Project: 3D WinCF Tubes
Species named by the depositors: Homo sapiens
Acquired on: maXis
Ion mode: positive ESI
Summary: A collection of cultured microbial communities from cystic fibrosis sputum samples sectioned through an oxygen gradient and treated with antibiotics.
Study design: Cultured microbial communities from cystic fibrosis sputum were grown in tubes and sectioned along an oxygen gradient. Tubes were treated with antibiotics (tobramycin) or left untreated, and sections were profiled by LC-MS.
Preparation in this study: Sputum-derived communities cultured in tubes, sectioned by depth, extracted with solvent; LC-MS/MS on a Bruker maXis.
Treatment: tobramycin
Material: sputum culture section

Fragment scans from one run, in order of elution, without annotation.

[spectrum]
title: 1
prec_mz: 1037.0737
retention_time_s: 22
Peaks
71.9550 (8)
112.8941 (23)
116.0686 (100)
117.0730 (24)
118.0732 (7)
175.1189 (20)
175.1580 (10)
176.1233 (7)
190.0130 (6)
518.7764 (9)
630.6844 (8)
759.8841 (8)
791.5989 (5)
799.8004 (8)
922.0108 (56)
923.0095 (16)
933.3524 (12)
1027.7114 (9)

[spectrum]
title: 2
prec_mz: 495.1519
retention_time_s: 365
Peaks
81.0681 (9)
95.0464 (9)
111.0201 (9)
124.9881 (9)
153.0338 (8)
160.9842 (8)
161.0978 (8)
185.0118 (9)
185.0307 (9)
226.1347 (9)
227.9949 (10)
237.0766 (7)
247.0537 (7)
355.2844 (9)
431.0625 (7)
437.1927 (100)
438.1974 (24)
442.8009 (7)

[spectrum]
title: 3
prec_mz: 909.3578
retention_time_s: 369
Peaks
249.2458 (9)
329.0600 (7)
365.8308 (7)
436.9808 (6)
437.1930 (100)
438.1939 (29)
439.1979 (12)
445.3817 (7)
454.1633 (6)
490.1452 (9)
491.1318 (23)
495.1594 (22)
496.1448 (13)
496.2127 (6)
497.1399 (8)
499.1639 (29)
500.1607 (6)
854.9617 (7)

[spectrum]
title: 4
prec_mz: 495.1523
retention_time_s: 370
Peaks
99.9853 (10)
105.0675 (9)
143.0007 (18)
166.1606 (8)
167.0031 (9)
173.1956 (9)
196.1333 (9)
225.1375 (9)
241.1496 (8)
261.0799 (7)
290.9446 (7)
291.0802 (7)
303.1323 (7)
391.1197 (8)
419.2051 (7)
437.1953 (100)
438.1959 (21)
439.1976 (9)

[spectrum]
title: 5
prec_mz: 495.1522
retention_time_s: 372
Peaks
124.9947 (14)
134.9975 (9)
177.0734 (11)
185.0036 (12)
200.1401 (9)
254.8759 (13)
289.0925 (7)
292.9381 (17)
325.1658 (10)
332.9656 (10)
359.3048 (9)
361.1686 (9)
383.1053 (9)
387.3151 (9)
399.7924 (10)
419.3960 (9)
437.1928 (100)
438.1999 (33)

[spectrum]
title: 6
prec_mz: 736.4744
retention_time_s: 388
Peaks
83.0184 (14)
155.0697 (13)
184.0727 (36)
266.2872 (11)
299.1159 (13)
302.0903 (10)
343.2045 (11)
379.2448 (9)
435.8188 (10)
437.0522 (11)
437.1948 (100)
437.2808 (9)
438.1928 (16)
439.2035 (9)
473.0519 (9)
484.2595 (11)
523.9028 (9)
619.0589 (9)

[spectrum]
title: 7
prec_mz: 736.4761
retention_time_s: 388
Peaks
184.0750 (33)
196.9612 (15)
237.1412 (11)
250.9941 (12)
263.9241 (12)
266.8939 (13)
285.2091 (15)
344.9557 (11)
390.9471 (11)
396.9523 (12)
437.1954 (100)
437.2845 (19)
438.1992 (34)
487.6552 (12)
528.8553 (14)
592.5457 (12)
657.9530 (11)
673.7467 (11)

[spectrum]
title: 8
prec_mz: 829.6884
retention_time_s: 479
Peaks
111.0958 (16)
162.0457 (16)
164.9919 (16)
175.1323 (14)
184.0719 (100)
185.0711 (13)
252.2651 (13)
259.7170 (16)
264.2671 (15)
384.3836 (13)
446.3226 (15)
582.6965 (13)
618.6086 (13)
623.5181 (13)
630.6053 (24)
649.6401 (15)
689.6465 (13)
690.6455 (18)

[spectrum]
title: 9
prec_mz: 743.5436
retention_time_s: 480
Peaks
95.0835 (17)
109.1008 (24)
133.0990 (18)
184.0720 (100)
184.1129 (20)
194.9994 (19)
207.1731 (21)
339.2568 (19)
398.0345 (17)
424.7840 (17)
448.2860 (19)
559.2136 (18)
599.5275 (17)
601.1616 (17)
601.5144 (33)
604.5468 (25)
605.5529 (30)
666.4844 (24)

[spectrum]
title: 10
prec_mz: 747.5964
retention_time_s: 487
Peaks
97.1002 (6)
161.1483 (7)
184.0719 (100)
185.0756 (10)
216.9170 (7)
259.0346 (6)
270.9719 (7)
288.7177 (7)
335.2151 (6)
421.3120 (6)
437.9911 (9)
567.0908 (6)
577.5184 (13)
605.5538 (20)
606.5473 (7)
606.5963 (6)
607.5436 (7)
680.3098 (6)

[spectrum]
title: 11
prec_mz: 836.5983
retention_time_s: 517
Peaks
184.0715 (100)
207.1612 (11)
242.2838 (11)
257.9000 (11)
264.2734 (11)
304.2876 (13)
482.3704 (13)
575.4932 (20)
635.6072 (12)
640.6339 (11)
650.5662 (12)
666.4848 (16)
679.4906 (18)
721.4800 (20)
780.5464 (17)
781.5566 (15)
818.5973 (11)
836.5991 (15)

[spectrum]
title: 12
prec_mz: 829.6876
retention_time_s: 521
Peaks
146.9827 (9)
178.0404 (8)
184.0726 (100)
186.0713 (9)
204.0912 (10)
264.2669 (17)
265.2707 (9)
306.9950 (9)
617.5154 (8)
630.6408 (13)
631.6255 (9)
648.6198 (21)
649.6358 (9)
659.2941 (10)
689.6422 (9)
710.5084 (9)
811.6607 (8)
827.4891 (14)

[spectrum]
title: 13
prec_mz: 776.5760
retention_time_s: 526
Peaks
105.0674 (8)
122.1045 (7)
140.0668 (8)
140.1244 (7)
146.9787 (16)
184.0714 (100)
195.0655 (7)
225.2238 (7)
264.2672 (12)
265.2700 (11)
495.3756 (7)
505.0634 (8)
591.4901 (7)
591.5438 (8)
597.4850 (16)
721.4792 (20)
722.4727 (9)
774.5573 (10)

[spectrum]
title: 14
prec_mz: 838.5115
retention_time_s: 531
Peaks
79.0511 (14)
104.1040 (16)
120.9673 (20)
139.0349 (16)
184.0732 (100)
189.0601 (14)
244.1162 (15)
284.0285 (15)
333.8446 (15)
442.1992 (15)
509.0617 (14)
521.3117 (13)
523.4653 (13)
575.5110 (13)
725.5575 (23)
780.5504 (20)
781.5541 (14)
782.5728 (35)

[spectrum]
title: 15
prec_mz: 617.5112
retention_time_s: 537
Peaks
105.0044 (12)
152.0101 (10)
162.0631 (12)
176.0593 (9)
262.2472 (11)
264.2631 (12)
276.2527 (11)
301.2121 (25)
375.2864 (8)
381.0541 (8)
412.8313 (8)
474.2884 (7)
482.4885 (11)
511.8999 (10)
615.3586 (8)
615.5115 (8)
615.5830 (12)
617.5157 (100)

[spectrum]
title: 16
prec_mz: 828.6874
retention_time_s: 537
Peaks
95.0830 (7)
146.9791 (10)
166.0991 (8)
184.0713 (100)
185.0715 (8)
233.0688 (10)
264.2699 (11)
278.2188 (6)
305.9789 (9)
630.6144 (13)
631.6224 (8)
645.4882 (8)
648.6251 (8)
649.6559 (7)
690.6371 (10)
769.4877 (9)
810.6859 (6)
826.5883 (11)

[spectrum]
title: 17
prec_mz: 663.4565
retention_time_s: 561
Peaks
87.0420 (12)
194.0097 (12)
197.1038 (12)
253.2734 (13)
264.2683 (100)
265.2724 (16)
280.2660 (15)
282.2834 (11)
351.1197 (10)
495.2630 (19)
496.2702 (11)
502.4998 (43)
503.5016 (13)
520.5091 (24)
521.5120 (27)
551.3279 (14)
660.5161 (15)
661.4830 (14)

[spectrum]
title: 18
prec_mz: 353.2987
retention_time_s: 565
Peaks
95.0750 (16)
101.0357 (12)
111.1124 (19)
131.0861 (12)
161.1106 (14)
184.0717 (100)
186.1847 (12)
196.0861 (11)
209.0887 (12)
216.0356 (14)
230.1367 (25)
230.1585 (11)
240.1260 (13)
264.2650 (39)
269.1329 (12)
272.1580 (13)
319.2964 (12)
331.3106 (11)

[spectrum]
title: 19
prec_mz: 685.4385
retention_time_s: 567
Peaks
123.1240 (14)
145.0574 (15)
184.0737 (23)
193.1355 (14)
240.1631 (16)
292.1261 (14)
353.2708 (16)
459.2702 (16)
469.1553 (13)
483.2611 (14)
518.3161 (17)
552.8524 (14)
553.3463 (14)
611.4796 (14)
674.9858 (15)
683.2382 (15)
683.4886 (26)
685.4361 (100)

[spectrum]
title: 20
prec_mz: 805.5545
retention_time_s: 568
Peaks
81.0683 (5)
104.0970 (5)
184.0717 (100)
185.0754 (6)
283.9986 (10)
284.9977 (6)
341.3119 (6)
603.5464 (5)
621.4810 (13)
623.4929 (8)
639.4932 (5)
682.4937 (6)
745.4781 (9)
746.4819 (8)
747.4677 (8)
749.5009 (6)
759.3268 (8)
802.6002 (6)

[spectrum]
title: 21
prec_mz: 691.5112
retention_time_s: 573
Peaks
95.0842 (12)
118.0207 (15)
124.9972 (13)
134.0639 (13)
163.1457 (13)
165.0607 (14)
184.0717 (31)
230.1857 (13)
233.9682 (15)
282.2758 (13)
341.3102 (19)
395.3064 (12)
491.0898 (16)
550.4903 (21)
578.5049 (13)
632.5696 (15)
639.4177 (12)
691.5107 (100)

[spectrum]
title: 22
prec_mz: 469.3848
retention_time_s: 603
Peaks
120.0769 (10)
137.1008 (12)
157.0637 (11)
184.0722 (9)
217.0712 (12)
221.0195 (14)
229.1192 (12)
238.0879 (8)
270.0892 (11)
311.2873 (8)
318.7956 (9)
350.3373 (8)
414.1938 (11)
429.2076 (9)
430.3363 (10)
467.2237 (12)
467.5288 (11)
469.3848 (100)

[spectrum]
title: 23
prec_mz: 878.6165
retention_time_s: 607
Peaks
184.0748 (26)
264.2681 (18)
266.0045 (21)
268.0074 (17)
272.2636 (22)
273.1851 (18)
282.2721 (19)
287.0211 (18)
518.4944 (79)
519.4992 (31)
536.5074 (100)
537.5043 (40)
537.5422 (19)
573.4851 (20)
603.5332 (25)
699.5519 (24)
808.5674 (23)
860.6105 (32)

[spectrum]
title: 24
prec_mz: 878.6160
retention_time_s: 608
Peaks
184.0684 (17)
264.2664 (41)
282.3416 (17)
305.9828 (30)
344.7662 (14)
458.4339 (16)
507.4979 (20)
515.1420 (15)
515.2954 (15)
518.4940 (55)
519.4927 (28)
520.5018 (15)
536.5035 (100)
537.5012 (35)
538.5156 (17)
698.5529 (25)
762.5050 (17)
835.0179 (17)

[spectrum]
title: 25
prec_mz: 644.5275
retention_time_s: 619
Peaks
97.0982 (70)
124.0808 (53)
127.1469 (67)
137.1309 (66)
201.1595 (53)
227.1043 (54)
233.1718 (62)
282.2486 (56)
296.8846 (54)
327.0614 (58)
344.3388 (57)
351.2585 (58)
391.2413 (54)
425.0453 (54)
457.1162 (58)
562.4041 (84)
607.4886 (60)
644.5314 (100)

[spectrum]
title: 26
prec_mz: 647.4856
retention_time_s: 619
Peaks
93.0646 (17)
141.8738 (13)
167.1359 (14)
203.1921 (13)
233.0264 (19)
262.7627 (15)
264.2678 (40)
279.2312 (13)
300.2822 (13)
311.2979 (15)
335.2150 (18)
644.4642 (13)
644.5193 (23)
644.5322 (17)
644.5488 (19)
645.4746 (37)
645.5267 (24)
647.4857 (100)

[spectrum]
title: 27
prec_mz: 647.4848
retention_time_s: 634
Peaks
95.0813 (6)
133.0804 (5)
182.1353 (6)
264.2656 (16)
301.2851 (5)
314.0217 (5)
333.1944 (5)
335.2225 (11)
336.2202 (9)
364.2013 (6)
391.2460 (7)
418.3344 (6)
543.4733 (5)
610.4910 (5)
644.5264 (6)
645.4800 (12)
645.5474 (5)
647.4844 (100)

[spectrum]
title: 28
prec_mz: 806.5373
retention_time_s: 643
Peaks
87.0389 (18)
101.0775 (14)
117.0862 (26)
124.0874 (12)
146.9828 (13)
147.9831 (14)
175.1300 (21)
184.0694 (19)
195.1432 (17)
203.1289 (21)
204.1336 (17)
239.1132 (11)
261.1667 (10)
377.2525 (10)
395.2740 (12)
738.5510 (100)
739.5462 (36)
760.5241 (18)

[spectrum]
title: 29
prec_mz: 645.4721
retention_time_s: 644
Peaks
138.1313 (16)
223.0660 (23)
243.1570 (18)
245.1387 (21)
262.2533 (16)
264.2727 (17)
309.1964 (15)
313.2799 (30)
325.2374 (15)
335.2155 (17)
442.3488 (19)
445.3139 (15)
557.4975 (15)
578.4509 (15)
587.5602 (21)
606.4304 (19)
643.5203 (25)
645.4750 (100)

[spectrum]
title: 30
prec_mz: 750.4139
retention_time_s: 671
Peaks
79.0637 (17)
114.0530 (12)
117.0941 (15)
120.9676 (24)
147.1168 (14)
165.1122 (16)
574.2966 (12)
605.5375 (17)
606.5620 (22)
615.4937 (24)
693.3436 (16)
709.3854 (100)
710.3885 (36)
711.3925 (36)
711.4960 (13)
732.5040 (13)
746.5463 (13)
747.5009 (19)

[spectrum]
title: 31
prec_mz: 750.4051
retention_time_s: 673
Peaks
158.9627 (7)
164.0037 (7)
185.0848 (8)
337.2744 (8)
342.8685 (8)
525.0121 (9)
615.5061 (8)
620.5221 (12)
693.3492 (8)
709.3793 (100)
709.4707 (11)
709.9823 (7)
710.3777 (38)
710.4708 (7)
710.5450 (8)
711.3821 (29)
712.3826 (16)
748.4901 (11)

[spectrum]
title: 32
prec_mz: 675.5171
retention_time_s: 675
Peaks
80.9448 (10)
133.0829 (9)
217.0390 (9)
325.3098 (11)
337.2385 (10)
361.2411 (10)
362.0237 (10)
391.2493 (11)
537.4293 (10)
615.4906 (12)
615.5861 (11)
616.5023 (15)
617.5704 (14)
618.9594 (10)
672.6381 (10)
673.4960 (24)
673.6384 (10)
675.5146 (100)

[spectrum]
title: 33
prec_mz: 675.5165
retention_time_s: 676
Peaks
80.9466 (9)
97.1120 (11)
133.0851 (10)
137.1264 (9)
155.0869 (9)
239.1474 (9)
281.0946 (10)
327.3423 (12)
335.2123 (9)
342.3134 (17)
378.3273 (13)
418.0868 (10)
572.5387 (10)
615.4909 (9)
617.5801 (11)
672.6452 (12)
673.5041 (34)
675.5162 (100)

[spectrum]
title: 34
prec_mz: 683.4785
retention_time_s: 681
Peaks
221.0840 (23)
222.0748 (18)
239.0957 (17)
281.0446 (30)
299.0615 (21)
355.0659 (37)
357.0652 (34)
359.0235 (72)
361.0165 (21)
372.2411 (20)
429.0886 (55)
430.0904 (29)
615.4910 (100)
617.4914 (23)
619.5209 (25)
663.4475 (21)
680.6078 (25)
681.5105 (28)

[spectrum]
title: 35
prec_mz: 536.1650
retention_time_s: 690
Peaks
147.0644 (19)
149.0447 (27)
167.0563 (14)
168.0519 (15)
221.0826 (26)
223.0797 (13)
225.0461 (16)
239.0900 (23)
250.2511 (12)
262.2513 (18)
281.0497 (44)
282.2774 (56)
299.0605 (100)
300.0613 (21)
301.0598 (18)
344.9737 (25)
415.0331 (21)
416.0325 (13)

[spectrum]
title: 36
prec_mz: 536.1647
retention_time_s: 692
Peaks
147.0641 (14)
149.0423 (45)
167.0529 (17)
221.0831 (20)
225.0410 (14)
262.2495 (14)
281.0487 (51)
282.0525 (17)
282.2777 (46)
283.0338 (12)
299.0611 (100)
300.0629 (29)
301.0611 (23)
344.9754 (32)
345.9767 (25)
359.0314 (16)
399.0044 (14)
415.0373 (15)

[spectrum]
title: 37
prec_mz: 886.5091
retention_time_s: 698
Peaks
119.0834 (100)
120.0831 (12)
171.0464 (12)
176.1354 (14)
177.0891 (13)
208.8869 (12)
254.1525 (13)
263.1294 (17)
331.1830 (16)
332.9906 (12)
416.2058 (12)
427.2537 (50)
429.2442 (19)
549.4577 (12)
574.3031 (13)
594.7136 (12)
841.4553 (15)
883.6982 (15)

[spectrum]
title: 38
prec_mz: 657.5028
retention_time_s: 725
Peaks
83.0814 (12)
107.0818 (10)
113.0905 (12)
133.0787 (11)
135.0942 (11)
181.1033 (12)
189.9350 (11)
261.2246 (14)
264.2622 (18)
265.2682 (10)
302.8943 (11)
318.2161 (11)
322.3750 (10)
341.2986 (12)
375.2341 (17)
387.1656 (11)
445.3465 (11)
657.5029 (100)

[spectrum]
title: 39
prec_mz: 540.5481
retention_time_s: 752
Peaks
158.9628 (13)
162.0479 (12)
185.2066 (14)
203.9975 (14)
210.0468 (12)
234.9907 (12)
252.2672 (15)
264.2661 (100)
265.3209 (12)
281.2844 (14)
282.2725 (15)
283.2773 (17)
299.2979 (12)
311.3117 (15)
313.2332 (14)
354.9774 (13)
538.5332 (13)
540.5436 (46)

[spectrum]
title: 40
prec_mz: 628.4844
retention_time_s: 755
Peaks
157.1182 (6)
198.1426 (6)
216.9268 (7)
226.9523 (7)
237.2140 (7)
257.2010 (6)
337.2679 (7)
347.1439 (6)
393.0241 (7)
423.2762 (8)
427.3471 (7)
560.4995 (100)
560.6145 (7)
561.5014 (32)
561.6023 (10)
562.5058 (9)
593.5752 (6)
603.4085 (7)

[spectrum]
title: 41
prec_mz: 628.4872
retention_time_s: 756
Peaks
95.0792 (7)
155.1012 (6)
161.0923 (7)
223.0597 (6)
239.2327 (5)
245.2255 (5)
258.0175 (7)
270.2517 (6)
313.2675 (8)
337.2774 (9)
371.2258 (6)
425.1797 (6)
444.9861 (6)
560.4973 (100)
560.6412 (8)
561.5005 (34)
562.5092 (10)
572.5225 (6)

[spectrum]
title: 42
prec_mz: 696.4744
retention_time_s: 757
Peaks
87.0378 (7)
157.1205 (6)
181.0820 (6)
264.2688 (6)
280.2577 (6)
286.9127 (6)
300.3053 (7)
303.1921 (7)
349.2617 (6)
369.3486 (12)
420.8784 (9)
560.4981 (100)
560.6035 (9)
561.5040 (32)
562.5036 (18)
629.4960 (8)
692.6362 (6)
694.6198 (20)

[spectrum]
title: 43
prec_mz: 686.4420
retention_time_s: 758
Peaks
186.0213 (9)
221.1281 (10)
317.1250 (9)
319.2241 (10)
343.3096 (8)
449.4468 (8)
450.9015 (10)
481.6840 (10)
560.4999 (100)
560.5633 (8)
561.4996 (39)
562.4406 (11)
562.4977 (13)
620.5455 (10)
682.6016 (8)
683.5056 (11)
684.3373 (8)
684.5684 (9)

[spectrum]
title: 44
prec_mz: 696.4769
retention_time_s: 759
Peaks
133.0852 (5)
158.1245 (6)
203.1299 (5)
251.1831 (4)
341.2074 (5)
395.1563 (5)
467.3530 (5)
481.5769 (4)
499.2823 (4)
522.4609 (4)
531.5739 (4)
560.4998 (100)
560.6000 (5)
561.5054 (31)
562.5084 (5)
645.3581 (5)
693.4658 (4)
694.6223 (19)

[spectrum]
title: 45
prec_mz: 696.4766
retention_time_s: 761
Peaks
133.0556 (7)
175.1588 (8)
182.9577 (6)
184.0645 (8)
346.3090 (7)
429.3404 (7)
436.3547 (8)
437.5223 (7)
485.9062 (6)
511.3572 (6)
517.7740 (8)
560.5038 (100)
561.5059 (58)
562.5167 (15)
633.5912 (7)
690.0684 (7)
694.2523 (8)
694.6376 (16)

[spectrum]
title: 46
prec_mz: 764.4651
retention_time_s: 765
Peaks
90.9740 (19)
95.0914 (17)
101.0670 (32)
118.8777 (19)
129.0888 (16)
137.0593 (16)
158.9632 (100)
184.0700 (26)
226.9495 (53)
264.2672 (17)
562.6750 (16)
575.5145 (16)
625.5111 (20)
722.5098 (17)
760.4927 (26)
761.6246 (16)
762.5099 (17)
762.5906 (22)

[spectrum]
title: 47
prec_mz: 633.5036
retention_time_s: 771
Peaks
87.0400 (21)
162.1088 (17)
196.1391 (18)
211.0971 (20)
220.9694 (18)
226.9489 (25)
233.0326 (22)
262.2539 (21)
360.2595 (19)
372.9451 (18)
378.2385 (16)
425.6897 (18)
530.5068 (19)
562.5098 (19)
597.5889 (17)
631.4388 (29)
631.6265 (22)
633.5117 (100)

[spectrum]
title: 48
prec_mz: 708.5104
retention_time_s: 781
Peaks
185.0762 (4)
439.2010 (9)
495.2640 (39)
496.2672 (16)
497.2751 (6)
551.3267 (88)
551.3981 (4)
551.4109 (5)
552.3285 (32)
553.3355 (9)
554.3309 (6)
607.3883 (94)
608.3892 (40)
609.3995 (9)
663.4517 (100)
664.4557 (37)
665.4509 (15)
708.5170 (11)

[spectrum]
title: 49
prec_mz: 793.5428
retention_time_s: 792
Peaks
130.0953 (39)
146.9822 (37)
164.0120 (34)
184.0727 (29)
542.4852 (31)
543.5023 (21)
605.5501 (98)
606.5545 (48)
607.5530 (23)
649.5106 (35)
650.5129 (40)
650.5197 (26)
666.4826 (74)
667.4886 (41)
725.5569 (100)
747.4911 (37)
790.5270 (27)
791.5278 (22)
